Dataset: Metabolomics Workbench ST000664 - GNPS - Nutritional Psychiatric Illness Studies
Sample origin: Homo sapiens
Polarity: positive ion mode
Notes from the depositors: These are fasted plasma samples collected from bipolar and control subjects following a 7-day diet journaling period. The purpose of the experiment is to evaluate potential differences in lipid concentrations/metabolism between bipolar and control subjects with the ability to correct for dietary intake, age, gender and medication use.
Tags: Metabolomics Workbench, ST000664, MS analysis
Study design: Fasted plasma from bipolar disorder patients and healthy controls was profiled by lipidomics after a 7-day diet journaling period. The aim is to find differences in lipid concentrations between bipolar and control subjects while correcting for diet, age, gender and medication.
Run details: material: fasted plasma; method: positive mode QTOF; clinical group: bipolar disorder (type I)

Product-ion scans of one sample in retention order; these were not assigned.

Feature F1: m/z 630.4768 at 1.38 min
strong (>30%): 630.476
medium (5-30%): 184.073 459.280 572.323 572.352 613.440
weak (<5%): 59.060 83.085 85.099 89.062 133.085 177.113 221.134 265.164 319.195 459.265 459.300 519.244 571.170 600.292 613.407 613.469

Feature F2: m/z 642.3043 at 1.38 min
strong (>30%): 582.282 642.303
medium (5-30%): 343.189 479.192 526.268
weak (<5%): 104.109 192.956 195.035 296.059 372.065 467.193 523.212 526.246 560.281 582.327

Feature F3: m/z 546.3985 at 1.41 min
strong (>30%): 529.370 546.395
medium (5-30%): 184.073 247.206 291.231 403.229
weak (<5%): 89.062 104.107 121.066 133.086 147.080 165.093 177.111 185.077 186.078 209.118 335.259 485.340 528.338

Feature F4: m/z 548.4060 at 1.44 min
strong (>30%): 184.073 531.374 548.406
medium (5-30%): 293.237
weak (<5%): 71.087 86.099 89.060 133.084 165.089 177.105 178.114 185.080 209.118 221.138 223.146 248.204 249.213 291.233 292.243 403.236 404.235 405.232 405.256 475.130 505.228 530.342 531.190 531.209

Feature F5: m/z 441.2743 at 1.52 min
strong (>30%): 59.062 315.179 441.277
medium (5-30%): 71.088 89.060 121.063 133.085 165.085 177.114 247.204 291.232 321.162 340.209 348.722 364.193 383.308 388.333 406.239 423.373 424.261
weak (<5%): 119.080 153.013 209.109 227.132 335.256 364.206 383.275 415.264

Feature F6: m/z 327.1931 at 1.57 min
strong (>30%): 119.086 267.163
medium (5-30%): 103.040 147.081 207.096 235.143 253.147 285.172 327.196
weak (<5%): 91.056 98.976 117.071 152.061 168.057 215.024 220.120 295.181

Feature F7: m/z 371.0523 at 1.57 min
strong (>30%): 59.062 116.967 195.035 371.057
medium (5-30%): 134.978 166.091 227.124 268.945 292.998 329.010 353.048
weak (<5%): 89.060 121.069

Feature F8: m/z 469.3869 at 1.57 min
strong (>30%): 415.354 433.364 469.388
medium (5-30%): 273.228 291.231 331.285 349.164 349.357 367.352 397.353 405.365 451.369 452.336
weak (<5%): 59.065 97.103 121.103 135.118 143.112 149.133 173.133 191.182 215.166 245.221 255.205 263.234 309.242 331.341 391.356

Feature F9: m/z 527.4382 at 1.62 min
strong (>30%): 527.433
medium (5-30%): 59.062 327.200 328.203
weak (<5%): 89.061 90.063 104.115 134.089 177.115 184.080 240.103 492.361 502.323 510.403

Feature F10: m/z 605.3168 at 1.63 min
strong (>30%): 547.355 605.318
medium (5-30%): 59.063 184.072 217.016 411.044 546.350 588.422
weak (<5%): 104.107 185.078 262.224 528.365 529.344 588.397

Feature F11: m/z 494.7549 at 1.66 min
strong (>30%): 184.073 184.083 300.288 435.165 477.228
medium (5-30%): 229.006 431.357 459.342

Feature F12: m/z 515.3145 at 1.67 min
strong (>30%): 515.312
medium (5-30%): 104.108 313.273 478.325
weak (<5%): 86.099 125.000 162.946 166.062 184.074 192.959 240.102 260.922 286.931 290.932 295.201 316.942 316.960 329.194 330.219 419.187 419.262 431.191 444.389 449.202 475.213 478.258 485.776 513.657

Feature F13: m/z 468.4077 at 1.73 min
strong (>30%): 283.175 451.362
medium (5-30%): 89.061 133.086 177.112
weak (<5%): 195.122 239.148

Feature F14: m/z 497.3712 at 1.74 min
strong (>30%): 184.074 185.076 479.332
medium (5-30%): 86.098 104.108 105.111 125.000 314.277
weak (<5%): 166.062 258.110 313.275 420.258 495.753

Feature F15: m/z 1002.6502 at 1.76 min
strong (>30%): 518.323 1002.650
medium (5-30%): 459.255 496.341 534.292 991.637 991.682
weak (<5%): 104.106 478.326 522.342 545.335 808.198

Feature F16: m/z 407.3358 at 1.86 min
strong (>30%): 239.144 407.333
medium (5-30%): 89.061 133.088 177.114 208.037 223.067 325.235 347.192
weak (<5%): 59.064 195.037 197.041 207.032 214.958 224.058 347.182 347.226

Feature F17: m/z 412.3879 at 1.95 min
strong (>30%): 59.063 217.018 218.020 412.386
medium (5-30%): 100.110 149.022 232.982 232.993 250.987 294.008 395.308
weak (<5%): 57.071 71.088 81.074 85.107 116.971 146.870 293.000 311.016 394.264 395.219

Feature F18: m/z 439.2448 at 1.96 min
strong (>30%): 319.194
medium (5-30%): 337.206 379.218 439.247
weak (<5%): 161.134 263.131 320.198

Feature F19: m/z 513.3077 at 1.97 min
strong (>30%): 195.036 232.983 319.193
medium (5-30%): 116.966 146.875 148.889 184.074 185.079 186.077 250.996 327.200 328.208 337.206 495.357 496.401 511.567
weak (<5%): 59.063 104.106 133.084 187.079 319.120 453.139 453.283 478.390 511.688

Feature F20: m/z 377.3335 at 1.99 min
strong (>30%): 256.966 319.194
medium (5-30%): 59.063 98.977 195.036 274.984 316.982 319.206 337.203
weak (<5%): 116.966 180.082 317.025 321.128

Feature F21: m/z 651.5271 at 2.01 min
strong (>30%): 651.519
medium (5-30%): 59.064 457.336
weak (<5%): 184.073 532.348

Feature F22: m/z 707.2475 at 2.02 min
strong (>30%): 427.006 707.249
medium (5-30%): 324.906 445.013 513.213
weak (<5%): 232.988 445.036 512.344 512.368 533.325 533.344

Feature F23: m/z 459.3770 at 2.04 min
strong (>30%): 59.064 459.374
medium (5-30%): 265.129
weak (<5%): 297.240

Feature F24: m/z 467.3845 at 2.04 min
strong (>30%): 467.382
medium (5-30%): 59.063 404.357 414.351 432.345 450.379
weak (<5%): 135.080 137.131 175.148 191.179 279.225 280.232 386.353 389.345 450.359

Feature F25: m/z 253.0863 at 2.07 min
strong (>30%): 59.064 116.969 195.037
medium (5-30%): 134.978
weak (<5%): 114.954 152.989

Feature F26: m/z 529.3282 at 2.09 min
strong (>30%): 529.328
medium (5-30%): 104.109 327.296 329.214 445.202 492.276 492.338
weak (<5%): 71.088 89.064 118.920 133.081 135.096 184.069 240.111 309.200 309.211 328.202 330.202 335.121 335.209 433.208 499.786 499.812

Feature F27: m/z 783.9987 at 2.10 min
strong (>30%): 784.001
medium (5-30%): 510.346 532.343 590.345 767.272
weak (<5%): 104.108 184.075 253.082 492.335 529.824 716.776

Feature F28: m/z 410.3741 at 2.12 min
strong (>30%): 59.063 410.372
medium (5-30%): 149.023
weak (<5%): 71.087 113.131 115.076 151.074 191.112 261.148 352.320 375.256 393.204 393.226 393.331

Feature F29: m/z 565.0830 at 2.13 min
strong (>30%): 371.053
medium (5-30%): 195.036 310.995 329.004 565.075
weak (<5%): 268.949 353.041

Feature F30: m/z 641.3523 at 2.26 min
strong (>30%): 111.091
medium (5-30%): 195.038 217.019 371.037 389.068 447.197 447.344 581.365
weak (<5%): 94.064 371.070 447.217 447.363 581.248 581.328

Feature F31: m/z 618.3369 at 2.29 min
strong (>30%): 618.340
medium (5-30%): 88.077 119.085 531.276 576.438
weak (<5%): 133.063 184.075 196.038 243.098 263.125 397.186 477.354 558.167 558.438 559.259 576.468

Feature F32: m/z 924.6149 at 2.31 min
strong (>30%): 377.324 394.351
medium (5-30%): 195.121 411.042 412.036 924.609
weak (<5%): 217.019 531.275 667.273 668.248

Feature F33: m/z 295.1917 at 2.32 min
strong (>30%): 295.195
medium (5-30%): 116.968 195.035 237.085
weak (<5%): 56.968 71.954 110.973 115.009 119.014 134.980 167.037 167.079 193.131 196.045 199.024 221.122 222.126

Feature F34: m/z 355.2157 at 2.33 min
strong (>30%): 295.194
medium (5-30%): 313.202 355.217
weak (<5%): 296.193 331.217

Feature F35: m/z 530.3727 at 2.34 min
strong (>30%): 489.221 530.371
medium (5-30%): 232.987 274.271 471.268 471.294
weak (<5%): 217.026 274.294 336.133 336.228 341.302 341.318 347.313 471.318 489.243 513.344

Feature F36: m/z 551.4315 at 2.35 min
strong (>30%): 295.194 534.288 551.436
medium (5-30%): 119.085 120.089 238.167 309.132 313.203 491.227
weak (<5%): 59.063 121.087 133.065 237.166 279.124 280.126 310.134 357.295 399.208 413.189 414.209

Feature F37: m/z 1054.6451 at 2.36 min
strong (>30%): 524.368
medium (5-30%): 184.072 1054.641
weak (<5%): 798.386 994.411

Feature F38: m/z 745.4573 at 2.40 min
strong (>30%): 489.222
medium (5-30%): 232.981 260.174 507.217 542.249 685.312 745.451
weak (<5%): 184.069 259.178 427.015 428.019 486.168 507.236 546.349 625.344 649.368 649.401 682.278 685.258 728.433

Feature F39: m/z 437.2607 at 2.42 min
strong (>30%): 59.063 256.965 295.193 377.198 437.260
medium (5-30%): 135.118 149.131 195.041 265.255 313.206 336.215 339.284 339.300 355.216 355.279 357.295 391.345 395.197 395.206 396.245 402.273 402.295 419.361 420.287 420.308 420.343
weak (<5%): 265.271 377.230

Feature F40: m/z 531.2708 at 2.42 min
strong (>30%): 119.087 531.271
medium (5-30%): 133.066 243.102 397.203 411.179
weak (<5%): 91.056 104.108 117.071 129.057 133.097 235.153 263.125 277.107 279.115 279.138 307.121 337.139 397.182 472.289 472.309

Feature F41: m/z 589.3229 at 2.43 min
strong (>30%): 589.325
medium (5-30%): 59.063
weak (<5%): 531.275 587.459

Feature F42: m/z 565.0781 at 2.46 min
strong (>30%): 195.034 371.050
medium (5-30%): 184.072 268.951 329.001 341.293 341.312
weak (<5%): 116.968 166.075 286.962 311.011 353.047 506.350 546.840 565.076

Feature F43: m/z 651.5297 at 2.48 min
strong (>30%): 184.073 651.521
medium (5-30%): 59.063 185.076 415.196 547.355 554.330 593.464
weak (<5%): 104.107 195.032 253.090 311.243 337.211 368.011 546.362

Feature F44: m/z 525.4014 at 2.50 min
strong (>30%): 184.074 185.076 507.362
medium (5-30%): 104.108 105.111 125.000 342.306
weak (<5%): 86.098 166.062 258.111 448.289 523.689

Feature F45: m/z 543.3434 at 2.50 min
strong (>30%): 543.342
medium (5-30%): 104.107 506.291 506.361
weak (<5%): 86.097 89.062 162.946 163.008 184.075 217.025 240.098 260.927 286.944 321.204 323.215 323.232 329.215 330.210 341.304 379.261 447.217 447.287 459.216 477.218 483.346 503.250 513.807 541.647

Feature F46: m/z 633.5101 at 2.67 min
strong (>30%): 633.508
medium (5-30%): 59.063 299.137 437.190 616.169 616.190
weak (<5%): 119.085 195.047 299.152 383.161 531.261 548.358 615.353

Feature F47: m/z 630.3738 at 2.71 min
strong (>30%): 531.271 630.377
medium (5-30%): 100.113 119.087 397.193
weak (<5%): 133.065 133.070 263.127 307.121 355.064 397.204 495.181 504.963 518.984 570.275 586.214 600.312

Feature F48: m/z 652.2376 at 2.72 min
strong (>30%): 321.207 635.279 635.310 637.301
medium (5-30%): 184.076 530.193

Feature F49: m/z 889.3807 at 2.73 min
strong (>30%): 253.089 695.355
medium (5-30%): 59.064 195.036 889.380

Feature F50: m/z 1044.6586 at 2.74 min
strong (>30%): 391.341 408.368
medium (5-30%): 195.124 637.308 659.289 1044.666
weak (<5%): 654.333

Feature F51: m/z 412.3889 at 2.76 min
strong (>30%): 59.062 353.265 412.388
medium (5-30%): 217.014 218.019 232.983 395.234
